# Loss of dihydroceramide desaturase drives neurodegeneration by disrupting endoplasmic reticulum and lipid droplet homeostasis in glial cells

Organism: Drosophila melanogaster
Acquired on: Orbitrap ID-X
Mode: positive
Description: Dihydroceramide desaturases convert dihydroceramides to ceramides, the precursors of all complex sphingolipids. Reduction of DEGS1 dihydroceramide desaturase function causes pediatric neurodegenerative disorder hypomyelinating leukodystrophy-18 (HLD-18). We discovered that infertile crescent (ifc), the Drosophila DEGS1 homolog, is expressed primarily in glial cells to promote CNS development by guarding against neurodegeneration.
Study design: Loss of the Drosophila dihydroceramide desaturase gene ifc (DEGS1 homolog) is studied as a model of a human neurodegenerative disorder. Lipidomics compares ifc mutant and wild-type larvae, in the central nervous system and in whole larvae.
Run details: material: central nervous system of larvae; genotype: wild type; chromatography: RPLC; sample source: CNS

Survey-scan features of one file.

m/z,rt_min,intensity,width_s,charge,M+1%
559.395,3.57,2.1e5,2,-,-
757.775,3.57,1.9e5,2,-,-
532.353,3.57,1.8e5,4,-,-
616.478,3.57,1.5e5,5,1,50
546.400,3.57,1.1e5,6,1,53
779.757,3.57,1.1e5,5,-,-
282.906,3.57,1.1e5,2,-,-
520.340,3.57,1.0e5,5,1,10
422.873,3.57,9.5e4,2,-,-
198.953,3.57,8.9e4,3,-,-
532.422,3.57,8.4e4,5,-,-
810.687,3.57,7.5e4,2,-,-
530.369,3.57,7.0e4,2,-,-
370.332,3.57,6.8e4,2,-,-
536.396,3.57,6.5e4,6,-,-
532.435,3.57,5.3e4,3,-,-
203.081,3.57,5.1e4,5,-,-
573.411,3.57,5.0e4,2,-,-
574.432,3.57,4.9e4,2,-,-
401.852,3.57,4.4e4,2,-,-
532.428,3.57,4.3e4,3,-,-
464.884,3.57,4.3e4,2,-,-
1320.680,3.60,1.4e5,2,-,-
742.810,3.60,9.7e4,2,-,-
1153.663,3.60,7.8e4,2,-,-
408.893,3.60,7.6e4,2,-,-
1254.736,3.60,6.8e4,2,-,-
1160.684,3.60,6.8e4,2,-,-
801.739,3.60,6.0e4,3,1,62
408.855,3.60,5.8e4,2,-,-
1101.847,3.60,5.6e4,3,-,-
562.395,3.60,5.4e4,3,-,-
1364.640,3.60,5.3e4,2,-,-
926.796,3.60,4.9e4,2,-,-
550.870,3.60,4.8e4,2,-,-
1167.794,3.60,4.7e4,3,-,-
750.831,3.60,4.7e4,1,-,-
374.905,3.60,4.6e4,2,-,-
502.374,3.62,1.9e5,3,1,40
489.382,3.62,8.7e4,2,-,-
529.384,3.62,5.4e4,3,-,-
515.369,3.63,1.9e5,3,-,-
359.207,3.63,1.5e5,3,1,12
531.408,3.63,9.2e4,2,-,-
530.405,3.63,8.7e4,2,-,-
814.773,3.63,7.1e4,2,-,-
233.190,3.63,7.0e4,3,-,-
281.295,3.63,6.8e4,3,-,-
674.505,3.63,6.2e4,4,-,-
453.221,3.63,6.0e4,2,-,-
902.809,3.65,2.6e5,2,-,-
566.846,3.65,2.4e5,160,-,-
947.867,3.65,1.2e5,2,-,-
771.903,3.65,9.3e4,6,-,-
984.721,3.65,7.3e4,2,-,-
222.029,3.65,6.8e4,4,-,-
412.873,3.65,6.6e4,2,-,-
955.720,3.65,5.3e4,4,-,-
1321.776,3.65,5.0e4,1,-,-
1131.684,3.65,4.9e4,3,-,-
202.925,3.65,4.6e4,6,-,-
1342.662,3.65,4.3e4,2,-,-
472.380,3.66,4.8e4,5,-,-
198.953,3.67,1.2e5,6,-,-
449.810,3.67,5.3e4,4,-,-
573.867,3.67,4.5e4,3,-,-
465.261,3.68,3.2e5,4,1,27
450.291,3.68,3.1e5,3,-,-
315.180,3.68,2.8e5,4,1,17
458.348,3.68,1.5e5,3,-,-
779.757,3.69,9.9e4,4,1,19
638.809,3.69,7.3e4,9,-,-
1123.830,3.69,6.9e4,2,-,-
969.849,3.69,6.4e4,3,-,-
1056.790,3.69,6.3e4,3,-,-
277.216,3.69,5.6e4,5,-,-
1166.700,3.69,5.4e4,5,-,-
933.739,3.69,5.3e4,2,-,-
1145.811,3.69,5.0e4,3,-,-
428.037,3.69,4.9e4,6,-,-
810.686,3.70,2.9e5,1,-,-
465.904,3.70,2.5e5,1,-,-
271.917,3.70,2.5e5,1,-,-
390.882,3.70,2.3e5,6,-,-
694.780,3.70,1.8e5,2,-,-
603.793,3.70,1.5e5,5,1,12
446.873,3.70,1.2e5,2,-,-
427.829,3.70,1.2e5,1,1,36
423.857,3.70,1.1e5,1,-,-
795.721,3.70,7.0e4,3,-,-
986.650,3.70,5.7e4,3,-,-
471.343,3.70,5.6e4,5,-,-
486.379,3.70,4.7e4,5,1,36
925.885,3.70,4.4e4,3,-,-
528.426,3.70,3.0e5,4,1,38
428.354,3.70,6.8e4,5,-,-
630.479,3.70,6.2e4,10,1,43
459.351,3.70,4.9e4,3,-,-
426.322,3.70,4.8e4,7,-,-
451.294,3.70,4.8e4,6,-,-
